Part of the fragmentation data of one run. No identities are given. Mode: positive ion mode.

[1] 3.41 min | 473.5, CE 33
STRONG (>10%): 163.0 | WEAK (<10%): 164.0, 171.1, 275.3, 375.4, 376.5

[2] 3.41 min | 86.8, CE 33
STRONG (>10%): 86.9 | WEAK (<10%): 59.0

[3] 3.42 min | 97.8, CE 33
STRONG (>10%): 97.9 | WEAK (<10%): 54.9, 68.8, 69.9, 78.9, 94.9

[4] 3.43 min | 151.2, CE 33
STRONG (>10%): 123.0, 124.0, 151.1 | WEAK (<10%): 121.9, 132.0, 133.0

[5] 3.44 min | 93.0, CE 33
STRONG (>10%): 93.0 | WEAK (<10%): 60.9, 74.9, 90.8

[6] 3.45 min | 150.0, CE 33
STRONG (>10%): 123.0 | WEAK (<10%): 122.1, 150.0

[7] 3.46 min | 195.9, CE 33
STRONG (>10%): 163.2, 164.0 | WEAK (<10%): 177.2, 178.1, 179.0, 181.0, 181.8

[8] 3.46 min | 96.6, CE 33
STRONG (>10%): 95.8, 96.9

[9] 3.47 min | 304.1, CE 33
STRONG (>10%): 199.1, 286.2, 286.8 | WEAK (<10%): 111.0, 257.2, 258.2, 271.2, 272.0, 285.2

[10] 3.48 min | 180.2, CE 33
STRONG (>10%): 132.1, 132.9, 134.0, 135.0, 162.2, 162.9 | WEAK (<10%): 106.9, 121.0, 123.1, 136.0, 137.0, 144.9, 147.1, 148.0, 149.0, 150.3, 151.0, 152.2, 161.0, 163.9, 165.9, 180.2

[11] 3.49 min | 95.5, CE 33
STRONG (>10%): 95.0, 96.0

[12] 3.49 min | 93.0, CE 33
STRONG (>10%): 93.0 | WEAK (<10%): 60.9, 74.9

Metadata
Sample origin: Nicotiana tabacum
Method: LC-MS positive ion mode, Thermo LTQ
Material: leaf
Strain: White Burley
Study: M-CMV infected Nicotiana tabacum
Repository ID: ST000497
